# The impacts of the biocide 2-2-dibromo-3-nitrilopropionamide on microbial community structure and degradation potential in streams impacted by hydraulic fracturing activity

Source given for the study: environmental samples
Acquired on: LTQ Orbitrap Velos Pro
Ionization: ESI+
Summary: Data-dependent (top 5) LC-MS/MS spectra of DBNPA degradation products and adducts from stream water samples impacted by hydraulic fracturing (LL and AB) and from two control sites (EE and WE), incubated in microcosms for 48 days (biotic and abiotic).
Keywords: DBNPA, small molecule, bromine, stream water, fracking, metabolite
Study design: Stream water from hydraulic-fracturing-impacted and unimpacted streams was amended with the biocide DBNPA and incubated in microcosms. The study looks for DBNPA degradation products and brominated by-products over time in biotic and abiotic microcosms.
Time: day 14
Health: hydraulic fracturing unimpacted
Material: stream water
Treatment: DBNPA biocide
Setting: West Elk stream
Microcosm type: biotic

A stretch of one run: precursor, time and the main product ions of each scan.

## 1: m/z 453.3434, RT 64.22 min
209.1649 24
210.1488 5
210.1682 5
226.1915 8
336.2281 15
337.2316 6
417.3224 3
418.3265 2
435.3331 65
436.3363 100
453.3435 5

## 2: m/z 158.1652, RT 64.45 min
72.0807 3
106.9920 5
113.0597 10
114.0914 36
115.1231 2
116.9762 4
136.0056 3
140.1070 100
141.1104 5
141.1387 6

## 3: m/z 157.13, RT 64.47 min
112.0757 14
113.1074 4
120.0235 4
136.0058 3
139.1230 27
140.1070 100
157.1334 3

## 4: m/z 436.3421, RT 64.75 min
117.9948 8
120.0235 17
136.0051 5
209.1647 17
210.1487 14
210.1679 11
211.1528 7
226.1915 27
227.1948 26
336.2281 42
337.2317 100
375.8385 5
389.8531 13
390.8528 6
391.2044 8
391.2846 36
393.8486 5
418.3259 47

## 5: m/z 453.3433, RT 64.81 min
209.1649 18
210.1488 4
210.1682 4
226.1916 5
336.2280 11
337.2316 6
417.3220 2
418.3255 2
435.3329 45
436.3363 100
453.3433 4

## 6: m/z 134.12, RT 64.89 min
72.0807 32
106.0079 3
116.1070 100
117.9944 3
120.0236 15

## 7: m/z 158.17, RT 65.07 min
72.0807 2
106.9920 13
113.0597 9
114.0914 34
116.9762 12
120.0235 3
136.0056 3
140.1070 100
141.1104 6
141.1386 7

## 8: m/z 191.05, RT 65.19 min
98.9766 7
100.9924 3
116.9872 40
119.0028 21
119.0114 3
126.9715 4
126.9828 3
128.9983 3
129.9586 100
144.9821 87
145.0268 5
145.9899 52
146.9977 15
162.9563 8
162.9927 9
163.0373 4
175.0489 25
175.9641 17

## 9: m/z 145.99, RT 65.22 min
89.9638 4
89.9872 4
99.9844 6
100.9922 7
105.9351 4
117.9586 5
117.9950 100
118.0188 62
119.9511 2
119.9745 5
120.0236 8
128.1433 5
129.0236 45
129.1023 13
129.1464 5
132.9819 3
136.0053 8

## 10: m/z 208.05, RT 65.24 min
60.0856 4
79.0628 5
85.0957 4
117.9947 6
119.9739 6
120.0236 17
125.0037 5
136.0056 21
142.0189 29
142.1465 4
166.9115 6
166.9589 19
178.9092 33
184.9693 13
186.7871 4
188.0241 6
196.9200 100
206.0346 9

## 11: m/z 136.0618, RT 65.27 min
88.0962 2
89.9399 4
91.1041 2
107.9504 21
117.9348 100
119.9742 3
120.0237 14

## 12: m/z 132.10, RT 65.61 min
77.9330 4
88.0756 100
113.9637 6
114.0915 11
117.9951 8
119.9516 5
119.9742 10
120.0236 24

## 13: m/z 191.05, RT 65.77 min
98.9766 8
100.9922 4
116.9872 43
119.0028 19
120.0234 3
126.9715 4
126.9829 3
129.9586 100
130.9665 3
144.9821 94
145.0267 2
145.9899 37
146.9977 13
147.9690 2
162.9563 9
162.9927 9
175.0488 11
175.9641 16

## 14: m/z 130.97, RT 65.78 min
57.0482 5
59.9795 5
72.9506 5
73.0618 5
77.9007 5
86.0580 4
90.0464 5
112.9559 100
119.9505 7
119.9743 11
120.0237 34
121.8567 4
130.9664 52

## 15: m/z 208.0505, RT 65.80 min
117.9953 7
119.9747 7
120.0237 23
136.0056 16
136.0612 5
137.1060 4
142.0189 30
145.9841 4
163.9461 4
166.9584 6
169.0162 4
178.9093 35
184.9695 10
189.8645 6
190.0118 5
190.0861 8
196.9200 100
206.0356 7

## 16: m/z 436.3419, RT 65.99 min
120.0235 29
126.8877 8
215.9488 7
227.1955 11
253.2312 7
272.0817 6
295.3657 6
324.9133 10
336.2278 14
337.2312 35
375.8367 18
389.8529 21
390.8687 9
391.2847 100
392.8389 15
417.9174 59
418.3258 16
418.9126 28

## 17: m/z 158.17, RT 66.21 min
72.0806 3
96.9609 14
106.9919 9
113.0597 11
114.0913 32
114.9714 3
116.9763 7
119.9743 3
120.0237 5
124.9673 3
128.9510 3
140.1070 100
141.1102 3
141.1386 4

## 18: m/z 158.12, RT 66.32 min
106.9920 13
112.0757 3
113.0597 10
114.0914 34
116.9763 11
120.0236 3
139.1228 3
140.1070 100
141.1104 3
141.1387 3

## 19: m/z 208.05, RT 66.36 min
51.9200 4
65.9738 4
110.0693 4
119.9743 8
120.0237 21
136.0057 10
142.0189 32
166.9587 18
178.9092 30
181.9565 5
184.9693 15
188.0240 8
189.8652 8
190.0719 4
195.1351 4
196.9199 100
197.9201 3
206.0345 11

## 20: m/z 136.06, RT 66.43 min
89.9398 6
107.9505 27
117.9348 100

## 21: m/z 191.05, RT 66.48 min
85.9687 2
98.9765 8
100.9922 4
116.9872 41
119.0028 20
126.9716 3
126.9828 3
128.9984 2
129.9586 100
130.9664 3
144.9821 92
145.9899 29
146.9977 15
147.9690 3
162.9562 8
162.9926 10
175.0489 6
175.9641 19

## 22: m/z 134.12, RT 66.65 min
72.0807 39
72.9609 5
106.0080 5
110.0660 2
112.0728 2
115.9398 6
116.1070 100
116.9506 3
120.0235 10
126.1047 2

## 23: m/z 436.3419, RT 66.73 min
117.9950 5
120.0236 12
127.8921 4
181.1900 4
210.1489 5
225.2504 4
227.1945 4
299.3662 4
322.9150 4
331.0620 4
336.2291 8
337.2309 12
375.8373 7
389.8527 15
391.2842 100
392.8394 13
417.9174 55
418.9135 25

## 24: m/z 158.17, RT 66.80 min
72.0807 3
87.0915 3
96.9609 6
106.9919 8
112.0757 2
113.0597 10
114.0914 37
114.9715 2
116.9762 7
140.1070 100
141.1106 2
141.1387 5

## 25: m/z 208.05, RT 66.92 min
50.9411 3
71.9525 4
109.9110 3
117.1408 3
119.9742 7
120.0236 8
127.9295 4
136.0059 11
136.0618 8
142.0188 29
155.1896 3
163.9467 5
169.1615 3
178.9093 25
181.9573 4
186.1315 4
188.0238 6
196.9199 100

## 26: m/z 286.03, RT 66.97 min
77.0350 4
102.9907 4
115.8499 4
117.9952 10
118.9103 4
119.9741 11
120.0237 12
136.0058 19
142.0189 14
193.1220 4
196.9533 15
216.8883 5
228.7358 5
239.9958 100
240.9700 43
241.9192 9
258.0060 55
282.0617 4

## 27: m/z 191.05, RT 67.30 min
85.9687 2
98.9765 10
100.9922 4
116.9872 43
119.0028 21
126.9716 3
126.9827 3
128.9985 2
129.9586 100
130.9664 2
144.9821 92
145.9899 26
146.9977 15
147.9691 3
162.9563 9
162.9927 10
175.0490 6
175.9641 17

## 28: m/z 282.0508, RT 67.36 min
117.9950 4
119.9742 5
120.0237 6
136.0055 7
140.0235 4
150.0775 100
236.0030 7
236.0103 8
236.9047 3
236.9695 3
238.0166 7
246.8862 4
253.8841 6
254.0216 10
254.9243 2
263.9068 2
264.8294 2
266.8923 17

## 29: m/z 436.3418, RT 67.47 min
117.9952 6
120.0236 10
197.8800 5
251.0477 5
261.1506 5
313.1241 5
324.9117 7
336.2279 6
337.2301 6
361.3020 5
375.8368 13
389.8521 19
390.7480 5
391.2843 100
391.8693 7
392.8405 12
417.9170 79
418.9140 36

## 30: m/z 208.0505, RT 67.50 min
107.8833 2
110.9141 3
119.9743 9
120.0237 9
132.1580 3
136.0056 9
136.0618 5
142.0188 26
156.9310 3
166.9584 4
178.9092 29
181.9562 5
184.9698 4
188.0242 9
189.8657 5
196.8680 3
196.9200 100
206.0351 9

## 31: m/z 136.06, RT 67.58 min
89.9398 4
107.9504 21
117.9348 100
120.0234 2

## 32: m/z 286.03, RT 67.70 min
117.9948 5
119.9745 10
120.0236 17
136.0058 10
142.0188 12
143.9467 3
196.9531 12
216.8880 6
218.8674 6
233.2342 3
239.9957 100
240.9698 36
241.9200 8
258.0059 58
259.9296 6
266.1087 3
267.8423 5
280.9839 4

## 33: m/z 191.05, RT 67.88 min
98.9765 9
100.9922 3
116.9872 41
119.0028 19
126.9715 4
126.9829 3
128.9984 2
129.9586 100
130.9664 2
144.9821 94
145.9899 18
146.9977 14
147.9691 3
162.9563 8
162.9926 11
175.0489 3
175.9641 19

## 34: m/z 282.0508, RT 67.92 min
117.9947 3
120.0237 10
134.0294 3
136.0056 5
140.0237 5
150.0775 100
201.9262 2
220.8656 3
220.8720 3
236.0110 7
236.9125 4
238.0175 7
246.8857 10
253.8845 12
254.0218 12
254.8699 3
263.9154 3
266.8923 25

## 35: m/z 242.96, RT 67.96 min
117.9949 4
119.9743 7
120.0237 10
136.0055 6
169.0270 6
181.9300 29
187.0378 14
196.9535 100
197.0331 6
197.0584 8
197.9609 5
198.9691 13
203.0704 3
214.9642 17
224.9564 9
225.0645 15
225.1197 3
227.9357 32

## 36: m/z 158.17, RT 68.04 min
72.0807 3
96.9609 5
106.9919 7
113.0597 10
114.0914 37
116.9762 7
119.9744 2
136.0055 2
140.1071 100
141.1386 4

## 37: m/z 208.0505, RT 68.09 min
65.0032 3
111.0320 3
117.9951 4
119.9742 10
120.0237 10
136.0058 9
136.0618 6
137.0358 3
142.0189 23
143.0915 3
144.1720 3
152.8442 3
178.9094 30
188.0246 9
190.0722 3
190.1076 4
196.9200 100
206.0347 10

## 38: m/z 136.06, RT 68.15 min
55.0652 2
71.8924 2
82.0597 3
88.0702 2
89.9397 6
94.0964 2
106.1146 2
107.9504 22
113.8646 2
117.9348 100
120.0240 2
127.8562 2

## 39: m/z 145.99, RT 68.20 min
89.9638 3
91.9555 2
93.0729 3
99.9843 7
100.1121 3
100.9922 4
101.1158 3
105.9350 10
117.9588 8
117.9950 100
118.0188 52
119.0026 2
119.9743 8
120.0237 7
129.0235 32
129.1024 4
132.9819 5
136.0057 9

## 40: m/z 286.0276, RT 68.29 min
117.9949 6
119.9742 15
120.0234 11
134.9296 3
136.0056 11
142.0189 17
176.9852 3
196.9536 11
204.7733 3
212.1636 3
218.8671 5
239.9957 100
240.9700 41
241.9206 12
258.0060 56
259.9298 8
267.8434 4
279.2637 4

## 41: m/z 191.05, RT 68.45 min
85.9686 2
98.9765 9
100.9922 4
116.9872 42
119.0028 20
126.9715 4
126.9828 3
128.9984 2
129.9586 100
130.9664 2
144.9821 87
145.9899 18
146.9977 13
147.9691 3
162.9563 8
162.9926 11
175.0489 3
175.9641 18

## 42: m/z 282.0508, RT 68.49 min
117.9357 2
117.9951 3
119.9743 4
120.0237 5
127.9308 2
136.0057 7
140.0235 5
150.0775 100
236.0107 11
236.9132 5
238.0173 7
246.8864 5
253.8848 10
254.0220 14
254.8674 2
254.9151 3
264.0069 3
266.8926 20

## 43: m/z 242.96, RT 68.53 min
119.9743 9
120.0239 4
126.1056 3
136.0058 5
169.0268 5
181.9301 30
187.0375 8
196.9535 100
197.0321 4
197.0575 4
197.9616 8
198.9689 9
214.9270 5
214.9642 13
224.9564 7
224.9927 3
225.0642 12
227.9353 26

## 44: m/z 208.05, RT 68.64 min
116.9504 2
119.9743 8
120.0238 8
122.9436 2
129.9073 3
136.0057 9
136.0620 6
142.0189 23
178.9092 31
183.1405 2
188.0248 9
190.0718 3
196.9200 100
197.9193 5
206.0344 7

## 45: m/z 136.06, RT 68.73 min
89.9398 4
107.9504 22
117.9348 100

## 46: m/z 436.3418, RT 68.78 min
120.0241 10
158.8357 4
158.8769 4
179.9064 4
274.7635 4
287.2933 4
294.7498 4
305.1089 4
375.8357 8
388.9344 4
389.8515 8
390.8716 6
391.2844 100
391.8661 5
392.8377 6
408.8800 7
417.9171 65
418.9139 29

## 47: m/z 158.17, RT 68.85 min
72.0807 3
96.9609 15
106.9919 5
113.0597 11
114.0914 43
114.9715 6
116.9760 4
119.9741 2
128.9504 3
136.0058 3
140.1070 100
141.1386 5

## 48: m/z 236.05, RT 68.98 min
66.0235 9
89.9345 9
104.9627 8
119.9744 20
120.0236 11
126.1536 8
134.8726 8
135.9533 8
136.0058 26
142.0189 20
146.8645 8
190.9877 100
191.0234 14
191.9977 14
206.9166 36
217.8594 40
217.9323 13
224.9276 22

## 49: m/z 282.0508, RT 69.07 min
70.0374 2
95.9508 2
119.9742 7
120.0237 7
136.0058 5
139.8250 3
140.0234 4
150.0775 100
171.0902 2
177.9937 2
214.7479 3
236.0013 2
236.0118 7
244.2937 3
246.8857 6
253.8847 9
254.0219 13
266.8921 26

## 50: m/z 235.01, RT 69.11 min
119.9742 16
120.0234 9
136.0058 16
142.0190 26
143.0180 9
143.0227 40
162.0412 9
163.0373 8
172.8620 26
179.1070 23
189.0280 14
190.8724 14
191.1793 8
204.8331 10
206.9168 100
207.0388 16
217.1953 34
224.9273 61

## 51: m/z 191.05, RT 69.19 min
98.9765 8
100.9922 4
116.9872 44
119.0028 20
126.9715 4
126.9827 2
128.9984 3
129.9586 100
144.9821 87
145.9899 16
146.9977 12
147.9690 3
162.9563 9
162.9926 11
175.9641 18

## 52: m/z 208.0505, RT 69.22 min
87.8708 2
119.9744 7
120.0232 6
125.8814 2
136.0057 11
136.0617 5
138.0910 3
142.0188 20
147.9890 3
163.9457 4
178.9093 31
181.9559 3
188.0236 5
190.0721 4
196.9200 100
206.0350 6

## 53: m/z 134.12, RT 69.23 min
58.9905 3
62.9368 3
64.0370 4
72.0807 30
72.9608 7
73.9563 3
78.0393 4
90.9715 7
106.0078 6
113.9160 4
115.9391 10
115.9788 5
116.1070 100
117.9946 5
119.9743 11
129.8399 5

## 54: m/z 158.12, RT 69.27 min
72.0808 3
96.9609 3
106.9919 4
112.1121 2
113.0597 11
114.0914 38
114.9717 2
116.9762 5
119.9742 2
136.0057 3
140.1071 100
141.1387 4

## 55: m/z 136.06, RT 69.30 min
89.9397 5
107.9504 26
117.9348 100
119.9742 2
120.0234 2

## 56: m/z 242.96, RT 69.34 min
119.9743 5
120.0240 2
136.0054 3
181.9300 27
187.0375 7
196.9536 100
197.0326 2
197.0583 5
197.9619 4
198.9693 10
214.9641 15
224.9564 6
225.0641 7
227.9356 24

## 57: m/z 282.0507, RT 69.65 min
110.8988 3
111.8478 3
117.9949 4
119.9743 8
120.0236 8
136.0055 4
140.0240 3
150.0774 100
161.9256 3
224.7387 3
235.2590 3
236.0114 18
238.0172 10
246.8858 8
253.8845 19
254.0219 21
266.8922 33
267.8934 3

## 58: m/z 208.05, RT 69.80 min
50.0095 2
50.9680 2
73.0568 3
88.9001 3
100.1008 2
119.9744 8
120.0238 6
142.0189 20
178.9092 26
183.8429 2
185.1775 3
188.0239 10
196.9201 100
197.9200 3
206.0350 7

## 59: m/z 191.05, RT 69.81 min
85.9687 2
98.9765 9
100.9922 3
116.9872 46
119.0028 22
126.9715 4
126.9828 3
128.9985 3
129.9586 100
130.9664 3
144.9821 97
145.9899 14
146.9977 13
147.9693 3
162.9563 8
162.9926 11
175.9641 19

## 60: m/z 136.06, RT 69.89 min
89.9398 4
107.9504 22
117.9348 100

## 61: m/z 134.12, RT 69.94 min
72.0807 38
72.9608 16
90.9713 6
93.8919 5
106.0082 6
115.9395 18
116.0545 3
116.1070 100
116.9507 11
119.9742 13
120.0238 8

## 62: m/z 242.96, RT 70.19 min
117.9949 3
119.9743 5
120.0239 2
136.0057 9
181.9300 29
187.0379 6
196.9536 100
197.0577 4
197.9011 3
197.9614 6
198.9693 12
214.9281 2
214.9639 15
215.9110 2
224.2022 3
224.9564 8
225.0643 6
227.9356 25

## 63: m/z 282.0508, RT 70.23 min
117.9948 3
119.9742 7
120.0236 4
129.8953 2
136.0057 7
140.0235 3
150.0775 100
185.1348 2
236.0109 7
238.0176 7
239.1381 2
246.8865 6
253.8846 10
254.0221 13
266.8922 25

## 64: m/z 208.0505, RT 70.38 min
69.0832 3
117.1167 3
117.9950 3
118.9712 3
119.9744 10
120.0237 6
120.1189 3
127.9780 3
136.0057 11
136.0618 4
142.0188 23
153.1612 3
178.9093 31
188.0238 6
190.0724 4
196.9200 100
199.8952 3
206.0343 4

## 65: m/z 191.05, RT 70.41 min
85.9687 2
98.9766 10
100.9922 3
116.9872 43
119.0029 21
126.9715 4
126.9828 4
128.9985 2
129.9586 100
130.9664 3
144.9821 94
145.9899 16
146.9977 15
147.9692 3
162.9563 10
162.9927 11
175.9642 19

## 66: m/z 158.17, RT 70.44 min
72.0808 3
96.9609 9
106.9921 4
112.1124 2
113.0597 10
114.0914 42
114.9715 3
116.9763 3
119.9744 3
136.0057 3
140.1071 100
141.1386 5

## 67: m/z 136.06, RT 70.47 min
89.9398 4
107.9504 20
117.9348 100
